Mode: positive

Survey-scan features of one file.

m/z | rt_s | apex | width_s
508.480 | 911 | 2.9e1 | 5
618.593 | 911 | 2.6e1 | 3
537.516 | 911 | 1.8e1 | 4
149.022 | 911 | 1.2e1 | 5
408.357 | 911 | 1.1e1 | 6
562.523 | 912 | 3.5e1 | 11
588.546 | 912 | 2.6e1 | 14
715.193 | 912 | 1.8e1 | 11
223.988 | 912 | 4.1e1 | 7
103.959 | 912 | 2.1e1 | 6
506.471 | 912 | 2.0e1 | 10
447.260 | 912 | 1.5e1 | 5
101.010 | 913 | 4.1e1 | 29
381.211 | 913 | 2.2e1 | 3
586.529 | 913 | 1.8e1 | 6
569.587 | 913 | 1.2e1 | 6
245.878 | 913 | 4.3e1 | 5
578.562 | 913 | 3.9e1 | 6
617.408 | 913 | 3.7e1 | 4
622.617 | 913 | 3.6e1 | 12
678.451 | 913 | 2.2e1 | 4
687.126 | 913 | 1.9e1 | 7
256.911 | 913 | 1.9e1 | 4
337.272 | 913 | 1.7e1 | 5
684.145 | 913 | 1.5e1 | 4
207.021 | 913 | 1.3e1 | 9
871.503 | 913 | 1.2e1 | 9
284.907 | 914 | 3.5e1 | 5
634.621 | 914 | 3.2e1 | 4
558.479 | 914 | 1.6e1 | 5
671.604 | 914 | 1.1e1 | 3
145.959 | 914 | 5.6e1 | 8
302.976 | 914 | 4.7e1 | 7
608.604 | 914 | 3.9e1 | 8
600.402 | 914 | 2.7e1 | 4
100.960 | 914 | 2.6e1 | 19
313.902 | 914 | 2.1e1 | 5
113.963 | 914 | 1.7e1 | 5
156.992 | 914 | 1.6e1 | 5
550.527 | 915 | 4.1e1 | 4
453.776 | 915 | 3.6e1 | 8
510.495 | 915 | 3.6e1 | 6
526.527 | 915 | 2.5e1 | 3
244.883 | 915 | 2.1e1 | 6
111.279 | 915 | 1.7e1 | 13
596.601 | 915 | 3.0e1 | 5
568.576 | 915 | 2.4e1 | 10
651.649 | 915 | 1.6e1 | 5
508.474 | 916 | 2.8e1 | 4
482.452 | 916 | 2.6e1 | 4
593.576 | 916 | 2.4e1 | 5
621.618 | 916 | 1.7e1 | 6
336.311 | 916 | 1.6e1 | 4
258.912 | 916 | 1.4e1 | 5
532.477 | 916 | 2.1e1 | 9
643.567 | 916 | 1.8e1 | 5
102.507 | 916 | 1.4e1 | 15
591.259 | 917 | 6.2e1 | 3
165.991 | 917 | 4.8e1 | 10
522.492 | 917 | 3.5e1 | 6
541.208 | 917 | 7.2e1 | 3
138.978 | 917 | 3.8e1 | 9
632.598 | 917 | 3.6e1 | 7
618.588 | 917 | 3.3e1 | 3
146.979 | 917 | 2.9e1 | 20
485.291 | 918 | 3.8e1 | 4
634.608 | 918 | 3.1e1 | 7
642.574 | 918 | 2.7e1 | 4
554.542 | 918 | 2.5e1 | 3
563.537 | 918 | 2.1e1 | 6
927.230 | 918 | 1.9e1 | 3
637.640 | 918 | 1.9e1 | 4
103.959 | 918 | 1.8e1 | 3
589.549 | 918 | 1.5e1 | 5
594.583 | 918 | 4.0e1 | 7
496.470 | 918 | 3.2e1 | 6
110.017 | 918 | 2.5e1 | 25
523.496 | 918 | 1.7e1 | 4
658.610 | 918 | 1.6e1 | 3
512.513 | 919 | 3.0e1 | 10
662.646 | 919 | 2.5e1 | 4
664.662 | 919 | 2.4e1 | 3
286.912 | 919 | 2.1e1 | 5
156.997 | 919 | 2.0e1 | 3
308.292 | 919 | 2.0e1 | 5
124.966 | 919 | 1.4e1 | 3
142.990 | 919 | 4.5e1 | 20
606.579 | 919 | 4.1e1 | 10
536.512 | 919 | 3.7e1 | 4
620.601 | 919 | 3.7e1 | 11
338.344 | 919 | 2.6e1 | 16
644.590 | 919 | 2.5e1 | 8
619.592 | 919 | 2.2e1 | 4
102.126 | 919 | 1.8e1 | 5
529.252 | 919 | 1.6e1 | 5
590.562 | 920 | 3.9e1 | 13
256.911 | 920 | 2.4e1 | 5
492.451 | 920 | 1.7e1 | 9
718.712 | 920 | 1.2e1 | 4
100.012 | 920 | 6.3e1 | 38
592.579 | 920 | 5.5e1 | 4
559.129 | 920 | 5.4e1 | 4
608.595 | 920 | 4.2e1 | 4
644.613 | 920 | 2.4e1 | 6
558.490 | 920 | 1.9e1 | 4
182.193 | 920 | 1.7e1 | 5
371.102 | 921 | 6.2e1 | 4
580.576 | 921 | 3.6e1 | 7
583.202 | 921 | 2.6e1 | 4
579.562 | 921 | 2.1e1 | 3
555.565 | 921 | 1.7e1 | 3
625.259 | 921 | 1.7e1 | 3
536.518 | 921 | 4.1e1 | 5
423.311 | 921 | 3.7e1 | 2
441.324 | 921 | 3.5e1 | 4
660.637 | 921 | 2.9e1 | 6
601.418 | 921 | 2.9e1 | 3
535.514 | 921 | 1.6e1 | 5
136.022 | 921 | 1.1e1 | 3
182.965 | 922 | 6.5e1 | 17
548.518 | 922 | 4.2e1 | 13
223.990 | 922 | 4.2e1 | 7
314.280 | 922 | 4.1e1 | 9
610.623 | 922 | 2.4e1 | 6
511.499 | 922 | 2.1e1 | 4
616.250 | 922 | 2.0e1 | 3
580.210 | 922 | 1.9e1 | 6
541.207 | 922 | 5.0e1 | 7
165.993 | 922 | 4.3e1 | 6
617.413 | 922 | 4.1e1 | 5
156.993 | 922 | 1.8e1 | 10
617.564 | 922 | 1.8e1 | 3
540.551 | 923 | 3.0e1 | 7
605.576 | 923 | 2.6e1 | 5
618.431 | 923 | 2.5e1 | 4
484.478 | 923 | 2.4e1 | 3
103.955 | 923 | 1.3e1 | 6
640.559 | 923 | 1.2e1 | 5
186.980 | 923 | 5.0e1 | 23
566.549 | 923 | 4.1e1 | 8
453.773 | 923 | 3.7e1 | 4
270.281 | 923 | 3.7e1 | 4
602.562 | 923 | 3.5e1 | 8
522.496 | 923 | 3.5e1 | 5
637.632 | 923 | 2.6e1 | 4
600.549 | 923 | 2.4e1 | 8
538.527 | 924 | 5.6e1 | 7
337.263 | 924 | 2.4e1 | 3
595.589 | 924 | 2.4e1 | 3
577.543 | 924 | 2.0e1 | 6
380.330 | 924 | 1.8e1 | 4
241.893 | 924 | 1.7e1 | 5
505.256 | 924 | 1.2e1 | 4
582.223 | 924 | 1.1e1 | 4
554.555 | 924 | 4.5e1 | 6
245.882 | 924 | 3.9e1 | 9
100.962 | 924 | 2.4e1 | 3
629.552 | 924 | 1.9e1 | 4
587.542 | 924 | 1.8e1 | 3
494.458 | 925 | 2.3e1 | 4
485.275 | 925 | 1.9e1 | 3
117.964 | 925 | 1.5e1 | 5
510.495 | 925 | 4.5e1 | 6
604.568 | 925 | 3.8e1 | 4
630.571 | 925 | 3.3e1 | 7
338.334 | 925 | 3.2e1 | 5
521.471 | 925 | 2.0e1 | 3
167.987 | 925 | 1.9e1 | 9
518.459 | 925 | 1.8e1 | 6
185.991 | 925 | 1.2e1 | 10
636.626 | 926 | 3.3e1 | 5
508.486 | 926 | 3.0e1 | 13
591.250 | 926 | 2.8e1 | 4
114.016 | 926 | 2.7e1 | 9
636.640 | 926 | 3.2e1 | 3
575.520 | 926 | 2.1e1 | 3
470.468 | 926 | 1.2e1 | 5
546.493 | 927 | 3.5e1 | 5
607.604 | 927 | 2.8e1 | 6
927.230 | 927 | 1.9e1 | 4
633.604 | 927 | 1.9e1 | 5
466.432 | 927 | 1.6e1 | 4
124.968 | 927 | 1.1e1 | 7
564.541 | 927 | 5.7e1 | 10
578.553 | 927 | 5.1e1 | 16
606.585 | 927 | 4.2e1 | 7
607.588 | 927 | 2.9e1 | 4
648.632 | 927 | 2.8e1 | 3
523.502 | 927 | 2.5e1 | 7
561.510 | 927 | 2.2e1 | 5
566.557 | 928 | 5.5e1 | 8
674.653 | 928 | 2.9e1 | 10
670.618 | 928 | 1.6e1 | 7
629.563 | 928 | 1.5e1 | 6
570.469 | 928 | 1.2e1 | 4
716.700 | 928 | 1.1e1 | 4
245.877 | 929 | 4.3e1 | 3
494.471 | 929 | 2.2e1 | 3
183.963 | 929 | 1.5e1 | 10
694.720 | 929 | 1.5e1 | 3
471.248 | 929 | 1.3e1 | 4
580.575 | 929 | 4.9e1 | 4
579.556 | 929 | 3.2e1 | 9
565.539 | 929 | 2.8e1 | 3
498.490 | 929 | 2.5e1 | 6
656.623 | 929 | 1.5e1 | 4
580.564 | 930 | 4.7e1 | 11
540.541 | 930 | 4.6e1 | 5
142.991 | 930 | 3.0e1 | 5
664.664 | 930 | 2.6e1 | 4
608.602 | 930 | 4.9e1 | 12
524.511 | 930 | 4.4e1 | 6
586.534 | 930 | 2.2e1 | 5
484.480 | 930 | 2.1e1 | 6
649.645 | 930 | 2.1e1 | 5
576.534 | 931 | 5.5e1 | 4
562.529 | 931 | 4.8e1 | 3
520.477 | 931 | 3.5e1 | 13
616.570 | 931 | 3.3e1 | 11
652.656 | 931 | 3.2e1 | 8
614.552 | 931 | 3.0e1 | 6
658.614 | 931 | 2.5e1 | 3
482.461 | 931 | 2.1e1 | 3
572.522 | 931 | 1.8e1 | 4
536.509 | 931 | 4.7e1 | 11
548.508 | 931 | 4.3e1 | 4
145.953 | 931 | 4.2e1 | 8
617.564 | 931 | 2.4e1 | 5
182.189 | 931 | 2.2e1 | 11
542.550 | 931 | 2.0e1 | 5
726.674 | 931 | 1.1e1 | 5
567.566 | 932 | 3.0e1 | 3
662.644 | 932 | 2.5e1 | 5
631.588 | 932 | 1.9e1 | 10
142.986 | 932 | 3.5e1 | 6
696.636 | 932 | 1.5e1 | 6
141.984 | 933 | 7.2e1 | 11
552.546 | 933 | 6.2e1 | 27
592.572 | 933 | 5.4e1 | 11
562.518 | 933 | 4.3e1 | 3
512.499 | 933 | 3.6e1 | 9
638.640 | 933 | 3.0e1 | 3
676.659 | 933 | 2.5e1 | 11
595.583 | 933 | 2.3e1 | 3
514.532 | 933 | 1.6e1 | 5
707.479 | 933 | 1.5e1 | 4
445.301 | 933 | 1.2e1 | 4
538.522 | 933 | 5.5e1 | 16
590.560 | 933 | 4.7e1 | 5
284.914 | 933 | 3.9e1 | 11
560.516 | 933 | 3.4e1 | 15
601.539 | 933 | 1.5e1 | 5
582.591 | 934 | 3.4e1 | 4
646.615 | 934 | 3.3e1 | 4
138.977 | 934 | 2.3e1 | 4
642.592 | 934 | 2.1e1 | 5
137.972 | 934 | 1.2e1 | 3
188.976 | 934 | 1.2e1 | 4
245.883 | 934 | 4.5e1 | 6
581.577 | 934 | 3.6e1 | 18
609.600 | 934 | 2.9e1 | 4
579.573 | 934 | 2.1e1 | 4
103.960 | 934 | 1.9e1 | 9
544.480 | 934 | 1.9e1 | 4
509.264 | 934 | 1.1e1 | 3
144.985 | 935 | 6.3e1 | 4
145.959 | 935 | 4.6e1 | 13
636.635 | 935 | 4.5e1 | 7
635.614 | 935 | 2.8e1 | 9
138.982 | 935 | 2.5e1 | 3
558.487 | 935 | 2.4e1 | 4
656.611 | 935 | 2.2e1 | 3
357.252 | 935 | 1.7e1 | 5
694.717 | 935 | 1.3e1 | 3
483.466 | 935 | 1.1e1 | 6
562.525 | 935 | 6.2e1 | 58
628.580 | 935 | 2.5e1 | 5
142.993 | 935 | 2.4e1 | 2
518.474 | 935 | 1.6e1 | 8
538.532 | 936 | 5.2e1 | 9
548.515 | 936 | 4.4e1 | 14
165.989 | 936 | 3.7e1 | 15
101.510 | 936 | 2.9e1 | 8
696.648 | 936 | 2.0e1 | 6
114.013 | 936 | 1.6e1 | 3
547.499 | 936 | 1.6e1 | 6
486.495 | 936 | 1.5e1 | 5
705.512 | 936 | 1.1e1 | 6
182.962 | 936 | 5.1e1 | 23
554.551 | 936 | 4.6e1 | 5
337.273 | 936 | 3.6e1 | 14
551.531 | 936 | 3.3e1 | 10
688.655 | 936 | 2.3e1 | 5
580.569 | 937 | 5.4e1 | 5
604.570 | 937 | 4.8e1 | 4
576.544 | 937 | 4.8e1 | 8
579.558 | 937 | 4.0e1 | 4
146.980 | 937 | 3.2e1 | 4
666.671 | 937 | 2.5e1 | 4
452.390 | 937 | 1.3e1 | 6
928.238 | 937 | 1.2e1 | 7
574.531 | 937 | 4.1e1 | 6
674.649 | 937 | 2.9e1 | 4
633.598 | 937 | 2.5e1 | 6
508.272 | 937 | 2.2e1 | 9
514.519 | 937 | 1.8e1 | 6
588.542 | 938 | 4.2e1 | 12
630.585 | 938 | 3.2e1 | 14
165.991 | 938 | 2.7e1 | 8
594.272 | 938 | 2.5e1 | 4
117.963 | 938 | 1.6e1 | 15
599.406 | 938 | 5.8e1 | 7
648.638 | 938 | 4.3e1 | 9
660.638 | 938 | 4.0e1 | 5
567.567 | 938 | 3.1e1 | 5
609.612 | 938 | 3.0e1 | 4
523.513 | 938 | 2.7e1 | 4
698.661 | 938 | 1.6e1 | 3
578.565 | 939 | 6.6e1 | 4
507.268 | 939 | 5.2e1 | 6
536.508 | 939 | 4.5e1 | 4
223.991 | 939 | 3.9e1 | 10
534.505 | 939 | 3.6e1 | 6
381.236 | 939 | 2.2e1 | 3
467.282 | 939 | 2.1e1 | 6
480.450 | 939 | 2.1e1 | 11
657.602 | 939 | 1.9e1 | 5
617.414 | 939 | 6.7e1 | 5
636.623 | 939 | 4.7e1 | 3
512.517 | 939 | 3.5e1 | 6
383.257 | 939 | 3.4e1 | 3
615.392 | 939 | 2.8e1 | 6
513.512 | 939 | 1.6e1 | 2
407.338 | 940 | 5.1e1 | 5
608.608 | 940 | 4.8e1 | 2
182.966 | 940 | 4.7e1 | 13
588.533 | 940 | 3.6e1 | 6
662.647 | 940 | 3.5e1 | 10
652.652 | 940 | 3.5e1 | 4
642.584 | 940 | 2.7e1 | 4
704.684 | 940 | 2.5e1 | 4
612.623 | 940 | 2.0e1 | 4
744.728 | 940 | 1.2e1 | 2
340.337 | 940 | 1.9e1 | 4
602.415 | 940 | 1.6e1 | 3
568.431 | 940 | 1.4e1 | 3
573.513 | 940 | 1.4e1 | 2
537.520 | 941 | 2.8e1 | 5
732.703 | 941 | 1.4e1 | 5
124.088 | 941 | 1.1e1 | 6
592.572 | 941 | 5.5e1 | 5
510.496 | 941 | 5.3e1 | 6
622.613 | 941 | 5.2e1 | 11
145.956 | 941 | 3.3e1 | 4
590.562 | 942 | 5.1e1 | 7
579.565 | 942 | 3.1e1 | 3
565.550 | 942 | 2.5e1 | 4
533.475 | 942 | 1.7e1 | 3
595.593 | 942 | 3.6e1 | 7
577.537 | 942 | 2.9e1 | 7
671.601 | 942 | 1.4e1 | 4
582.589 | 943 | 4.9e1 | 11
650.644 | 943 | 4.6e1 | 5
648.634 | 943 | 4.1e1 | 4
508.479 | 943 | 3.1e1 | 11
142.993 | 943 | 2.5e1 | 3
584.492 | 943 | 1.6e1 | 6
340.352 | 943 | 1.3e1 | 5
572.510 | 943 | 2.6e1 | 6
101.505 | 943 | 2.6e1 | 14
589.551 | 943 | 2.5e1 | 6
569.582 | 943 | 2.0e1 | 6
693.706 | 943 | 1.7e1 | 8
391.267 | 943 | 1.2e1 | 2
606.585 | 944 | 5.6e1 | 13
524.521 | 944 | 4.6e1 | 4
638.639 | 944 | 4.1e1 | 3
591.555 | 944 | 3.4e1 | 5
494.464 | 944 | 2.3e1 | 3
615.538 | 944 | 2.3e1 | 6
601.525 | 944 | 2.2e1 | 3
555.557 | 944 | 2.1e1 | 3
136.024 | 944 | 1.9e1 | 7
470.468 | 944 | 1.4e1 | 4
524.512 | 944 | 5.0e1 | 16
540.546 | 945 | 5.5e1 | 7
536.516 | 945 | 5.2e1 | 10
602.564 | 945 | 3.5e1 | 4
468.447 | 945 | 2.0e1 | 3
726.673 | 945 | 1.4e1 | 5
244.885 | 945 | 1.1e1 | 6
167.991 | 945 | 1.1e1 | 3
566.556 | 945 | 6.7e1 | 16
594.588 | 945 | 6.5e1 | 11
618.593 | 945 | 4.6e1 | 16
522.498 | 945 | 3.9e1 | 21
624.624 | 945 | 3.8e1 | 4
609.618 | 945 | 3.7e1 | 3
619.589 | 945 | 3.1e1 | 6
538.517 | 946 | 6.0e1 | 6
